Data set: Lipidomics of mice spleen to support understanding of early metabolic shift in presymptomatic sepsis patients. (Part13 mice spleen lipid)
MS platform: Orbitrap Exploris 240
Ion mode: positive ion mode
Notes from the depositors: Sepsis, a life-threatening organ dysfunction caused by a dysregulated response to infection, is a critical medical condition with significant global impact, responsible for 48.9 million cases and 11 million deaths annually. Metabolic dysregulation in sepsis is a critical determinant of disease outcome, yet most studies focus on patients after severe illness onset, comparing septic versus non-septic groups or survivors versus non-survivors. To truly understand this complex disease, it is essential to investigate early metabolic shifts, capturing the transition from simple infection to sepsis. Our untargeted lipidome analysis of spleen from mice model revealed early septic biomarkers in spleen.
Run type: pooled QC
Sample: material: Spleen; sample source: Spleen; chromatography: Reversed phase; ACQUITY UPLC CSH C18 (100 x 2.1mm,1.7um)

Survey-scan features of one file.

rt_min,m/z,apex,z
0.71,439.101,3.4e6,1
0.71,498.804,1.9e6,2
0.71,996.600,9.6e5,1
0.72,268.999,4.8e6,-
0.72,308.028,2.9e6,-
0.72,299.062,2.0e6,1
0.72,475.067,1.2e6,-
0.72,279.093,6.8e5,-
0.73,421.317,2.2e6,-
0.73,310.026,1.7e6,-
0.73,463.365,1.2e6,-
0.73,206.078,1.0e6,-
0.73,263.085,6.0e5,-
0.74,619.283,3.2e6,-
0.74,477.380,2.7e6,-
0.74,587.312,1.6e6,-
0.74,485.089,1.6e6,-
0.74,297.106,1.5e6,-
0.74,627.385,1.1e6,-
0.75,299.121,7.2e6,1
0.75,652.303,6.9e6,1
0.75,219.095,3.7e6,-
0.75,446.253,3.2e6,-
0.75,867.373,2.6e6,-
0.75,851.399,1.7e6,-
0.75,565.115,1.6e6,-
0.75,277.107,1.5e6,-
0.75,514.297,1.5e6,-
0.75,486.266,1.5e6,-
0.75,547.280,1.4e6,-
0.75,297.133,1.2e6,-
0.75,441.208,1.0e6,-
0.75,483.249,9.7e5,-
0.75,500.302,9.3e5,-
0.76,502.316,6.3e6,1
0.76,516.332,4.5e6,1
0.76,203.086,3.6e6,-
0.76,725.468,1.8e6,-
0.76,472.290,1.5e6,-
0.76,325.027,1.4e6,-
0.76,279.123,1.1e6,-
0.76,227.451,6.2e5,-
0.77,223.064,4.1e6,-
0.77,736.354,3.3e6,1
0.77,473.264,2.3e6,-
0.77,516.112,1.6e6,-
0.77,664.323,1.3e6,-
0.77,708.322,1.2e6,-
0.77,431.206,7.7e5,-
0.78,640.394,1.7e6,-
0.78,585.338,1.2e6,-
0.78,312.040,1.2e6,-
0.78,289.191,1.2e6,-
0.78,516.296,1.1e6,-
0.78,540.029,7.4e5,-
0.79,458.289,8.6e5,-
0.79,483.647,8.6e5,3
0.79,269.175,8.1e5,-
0.79,385.201,7.6e5,-
0.79,367.105,6.1e5,-
0.79,502.280,5.5e5,-
0.80,474.249,6.7e5,-
0.81,357.023,6.6e5,-
0.81,429.227,5.2e5,-
0.82,355.070,6.5e6,1
0.82,390.219,3.9e6,1
0.82,219.187,2.0e6,1
0.82,317.130,6.2e5,1
0.82,413.073,6.1e5,-
0.82,214.253,6.0e5,-
0.82,295.101,5.6e5,-
0.84,436.149,1.5e6,1
0.84,373.081,1.1e6,1
0.85,472.306,1.0e6,1
0.87,307.032,1.2e6,1
0.87,288.290,1.1e6,-
0.87,452.322,1.0e6,-
0.87,533.285,9.0e5,1
0.87,578.039,6.3e5,3
0.87,477.223,4.8e5,-
0.88,470.290,3.9e6,1
0.88,567.364,1.5e6,1
0.88,414.227,8.1e5,1
0.88,792.568,7.6e5,1
0.88,339.153,6.0e5,1
0.88,304.300,5.9e5,1
0.88,460.198,5.6e5,1
0.88,442.259,4.7e5,-
0.89,297.082,5.2e6,-
0.89,299.062,3.4e6,1
0.89,225.043,2.7e6,-
0.89,224.062,2.0e6,1
0.89,225.060,1.5e6,-
0.89,748.542,1.3e6,1
0.89,298.082,1.0e6,-
0.89,281.051,1.0e6,-
0.89,315.093,7.2e5,1
0.89,227.022,6.7e5,-
0.89,299.078,6.3e5,-
0.89,248.059,5.7e5,-
0.89,530.348,5.5e5,1
0.89,331.217,5.1e5,1
0.90,506.267,5.0e6,1
0.90,266.150,3.8e6,1
0.90,210.087,3.1e6,1
0.90,433.178,3.0e6,1
0.90,704.516,1.6e6,1
0.90,478.236,1.4e6,1
0.90,640.895,8.6e5,-
0.90,516.332,8.6e5,1
0.90,866.556,7.7e5,2
0.90,450.204,6.4e5,1
0.90,337.075,5.4e5,1
0.91,660.489,1.9e6,1
0.92,616.463,2.3e6,1
0.92,478.322,4.9e5,1
0.93,572.437,2.3e6,1
0.93,350.173,6.1e5,-
0.95,528.411,2.5e6,1
0.96,850.609,5.3e5,1
0.97,484.384,2.5e6,1
0.98,806.584,8.3e5,1
0.98,302.305,7.4e5,1
0.99,440.358,2.1e6,1
0.99,762.557,1.4e6,1
0.99,470.332,5.4e5,2
1.00,718.531,1.8e6,1
1.00,396.332,1.7e6,1
1.00,447.099,9.9e5,1
1.00,429.089,9.7e5,1
1.00,372.311,8.3e5,1
1.00,878.604,7.7e5,1
1.00,448.320,5.4e5,2
1.01,834.578,1.5e6,1
1.01,442.295,1.1e6,1
1.01,369.206,4.9e5,-
1.02,494.324,2.3e6,1
1.02,674.505,2.1e6,1
1.02,335.279,1.2e6,1
1.02,425.775,5.0e5,1
1.02,633.351,4.8e5,1
1.03,630.479,2.7e6,1
1.03,790.552,2.6e6,1
1.03,850.542,1.1e6,1
1.03,416.337,5.6e5,-
1.04,746.526,4.2e6,1
1.04,526.293,4.0e6,1
1.04,510.168,1.5e6,1
1.04,781.982,6.7e5,2
1.04,355.203,6.2e5,-
1.04,418.353,5.9e5,-
1.05,702.500,6.1e6,1
1.05,586.453,3.3e6,1
1.05,357.049,1.1e6,-
1.05,277.216,5.7e5,-
1.05,359.029,5.0e5,1
1.07,542.426,3.8e6,1
1.07,355.284,7.6e5,-
1.07,521.657,6.4e5,3
1.08,207.032,4.6e6,-
1.08,250.038,2.5e6,-
1.08,341.109,2.4e6,1
1.08,227.040,2.3e6,-
1.08,229.001,2.2e6,-
1.08,203.086,1.4e6,-
1.08,301.076,1.2e6,-
1.08,228.022,1.1e6,-
1.08,267.036,8.8e5,-
1.08,303.055,8.2e5,-
1.08,478.177,7.6e5,-
1.08,339.093,7.3e5,-
1.08,209.030,6.0e5,-
1.08,415.109,5.8e5,-
1.09,427.068,7.0e6,1
1.09,282.050,4.8e6,-
1.09,406.138,3.5e6,1
1.09,283.047,3.4e6,1
1.09,226.042,2.9e6,1
1.09,322.078,2.7e6,1
1.09,570.356,2.6e6,1
1.09,283.030,2.1e6,1
1.09,554.288,2.0e6,-
1.09,393.106,1.7e6,-
1.09,249.058,1.4e6,-
1.09,448.185,1.0e6,1
1.09,209.102,1.0e6,-
1.09,375.096,1.0e6,-
1.09,229.019,8.7e5,-
1.09,572.335,8.2e5,-
1.09,443.031,7.9e5,-
1.09,252.017,5.9e5,-
1.09,208.032,5.8e5,-
1.09,397.098,5.2e5,-
1.09,267.000,5.1e5,-
1.09,473.065,4.9e5,-
1.09,344.227,4.9e5,-
1.10,502.293,6.6e6,1
1.10,498.400,3.1e6,1
1.10,448.342,1.7e6,-
1.10,403.248,7.9e5,-
1.10,209.012,5.4e5,-
1.10,549.044,5.2e5,-
1.11,570.421,6.7e6,1
1.11,454.374,3.0e6,1
1.11,564.296,1.2e6,-
1.11,672.767,6.5e5,-
1.11,352.306,6.4e5,-
1.11,442.353,5.6e5,-
1.11,420.154,5.1e5,-
1.11,628.195,5.0e5,-
1.12,732.547,7.0e5,-
1.12,316.321,5.1e5,-
1.13,526.395,5.4e6,1
1.13,424.342,1.9e6,1
1.13,478.293,1.0e6,1
1.13,688.520,8.7e5,1
1.13,291.253,7.1e5,-
1.14,530.288,3.4e6,1
1.14,410.348,2.3e6,1
1.14,528.308,7.4e5,1
1.14,393.321,5.0e5,-
1.15,482.369,2.0e6,1
1.15,644.495,9.6e5,1
1.16,349.295,1.3e6,1
1.16,366.321,7.8e5,-
1.17,400.415,1.1e6,1
1.17,224.128,7.9e5,-
1.17,418.353,4.8e5,1
1.19,546.356,2.8e6,1
1.19,438.342,1.0e6,1
1.19,600.468,8.9e5,1
1.20,305.269,6.8e5,1
1.20,510.168,6.2e5,-
1.21,556.442,1.1e6,1
1.21,539.128,5.3e5,1
1.23,512.416,1.1e6,1
1.24,282.279,2.1e6,1
1.24,521.118,1.5e6,1
1.24,584.186,1.5e6,1
1.24,300.290,1.3e6,1
1.25,556.154,5.4e5,1
1.26,468.389,1.0e6,1
1.27,732.547,6.3e5,1
1.30,284.331,2.5e6,1
1.30,688.521,8.8e5,1
1.30,424.363,7.2e5,1
1.31,330.337,5.6e6,1
1.31,548.386,5.9e5,1
1.32,572.371,2.4e6,1
1.32,658.510,4.7e5,1
1.33,644.494,1.4e6,1
1.34,539.128,5.0e5,-
1.34,363.310,4.7e5,1
1.35,600.468,2.1e6,1
1.35,482.136,1.7e6,1
1.35,447.099,1.6e6,1
1.35,510.168,6.7e5,1
1.36,302.305,5.4e5,-
1.37,317.247,2.5e6,1
1.37,357.049,5.4e5,-
1.37,357.240,5.3e5,-
1.37,285.221,4.8e5,-
1.38,431.068,5.6e6,1
1.38,494.137,3.5e6,-
1.38,556.442,2.6e6,1
1.38,530.324,1.2e6,1
1.39,426.358,5.2e6,1
1.39,466.105,1.9e6,-
1.40,415.037,1.6e6,-
1.41,512.416,2.6e6,-
1.43,283.047,7.0e6,-
1.43,449.115,6.7e6,1
1.43,375.094,6.1e6,-
1.43,341.108,5.1e6,-
1.43,250.038,5.0e6,-
1.43,322.078,4.8e6,-
1.43,227.040,4.0e6,-
1.43,229.001,3.2e6,-
1.43,285.010,3.1e6,-
1.43,241.074,2.8e6,-
1.43,267.036,2.8e6,-
1.43,454.293,2.8e6,-
1.43,359.029,2.2e6,-
1.43,228.022,1.7e6,-
1.43,517.049,1.4e6,-
1.44,226.042,6.4e6,-
1.44,283.030,5.3e6,-
1.44,468.389,3.3e6,-
1.44,256.300,2.6e6,-
1.44,267.000,1.9e6,-
1.44,209.012,1.8e6,-
1.44,209.102,9.7e5,-
1.45,531.274,6.5e6,1
1.45,503.084,4.9e6,1
1.45,548.301,4.1e6,1
1.45,462.146,3.8e6,-
1.45,524.202,2.2e6,-
1.45,576.332,2.1e6,-
1.45,552.196,1.2e6,-
1.47,494.173,2.7e6,1
1.47,297.092,2.3e6,-
1.48,424.363,3.2e6,-
1.50,480.308,1.2e6,-
1.51,452.374,1.2e6,-
1.51,436.400,5.9e5,-
1.52,505.087,4.7e6,1
1.52,363.310,2.4e6,1
1.52,380.337,1.8e6,1
1.52,464.358,8.3e5,1
1.53,568.155,6.3e6,1
1.53,561.053,1.0e6,1
1.53,548.371,9.9e5,1
1.53,545.079,7.3e5,1
1.53,582.172,5.4e5,1
1.53,432.068,5.2e5,-
1.56,319.284,1.9e6,1
1.56,412.379,1.0e6,-
1.56,336.311,4.8e5,1
1.57,364.342,5.1e5,-
1.58,654.332,6.8e6,1
1.58,710.395,4.1e6,1
1.58,373.080,3.4e6,1
1.58,682.363,2.2e6,1
1.58,637.305,1.9e6,1
1.58,558.134,1.3e6,1
1.59,596.138,8.3e5,-
1.59,482.360,6.3e5,1
1.59,388.394,5.3e5,-
1.61,510.355,5.1e5,1
1.62,438.298,1.6e6,1
1.65,595.137,1.7e6,-
1.65,658.205,1.2e6,1
1.65,613.147,1.0e6,1
1.66,597.135,5.8e5,-
1.68,508.376,9.7e5,1
1.68,532.421,6.2e5,1
1.68,504.390,5.6e5,1
1.68,441.321,5.4e5,1
1.71,464.314,6.3e5,1
1.72,523.097,6.4e6,1
1.72,540.124,5.3e6,1
1.72,568.155,4.4e6,1
1.73,505.087,5.9e6,1
1.73,429.089,1.3e6,1
1.73,561.053,8.7e5,1
1.73,345.279,6.1e5,1
1.73,582.171,5.5e5,1
1.73,545.079,4.8e5,1
1.74,630.173,1.6e6,1
1.75,462.313,7.2e5,1
1.78,356.070,9.9e5,-
1.78,613.147,8.4e5,1
1.78,357.067,6.2e5,1
1.82,369.200,7.6e5,1
1.83,521.118,3.2e6,1
1.83,382.368,3.1e6,1
1.83,373.081,1.5e6,1
1.83,584.187,1.4e6,1
1.83,556.155,1.4e6,1
1.87,428.373,5.6e6,1
1.88,568.155,6.6e6,1
1.88,540.124,4.9e6,1
1.88,505.087,3.4e6,-
1.88,561.053,1.0e6,1
1.88,582.171,9.2e5,1
1.90,470.215,1.6e6,1
1.90,408.293,1.1e6,1
1.92,628.499,5.2e5,1
1.93,369.384,1.4e6,1
1.94,387.310,4.8e5,1
1.95,454.389,1.6e6,1
1.95,584.473,6.6e5,-
1.99,568.192,3.9e6,-
2.00,586.204,7.2e6,-
2.00,429.089,4.0e6,-
2.00,569.193,2.9e6,-
2.00,207.033,2.2e6,-
2.00,283.030,1.7e6,-
2.01,248.059,7.1e6,-
2.01,300.061,6.2e6,-
2.01,226.042,5.5e6,-
2.01,268.978,4.7e6,-
2.01,229.001,4.3e6,-
2.01,301.058,3.8e6,-
2.01,599.222,3.4e6,-
2.01,580.193,3.0e6,-
2.01,283.049,2.8e6,-
2.01,341.055,2.7e6,-
2.01,250.038,2.7e6,-
2.01,227.449,2.2e6,-
2.02,225.061,6.6e6,-
2.02,298.347,5.1e6,-
2.02,504.109,4.7e6,-
2.02,482.324,4.6e6,-
2.02,581.188,4.5e6,-
2.02,267.000,4.4e6,-
2.02,536.165,3.2e6,-
2.04,227.022,6.1e6,-
2.06,518.368,3.4e6,-
2.08,587.204,1.7e6,-
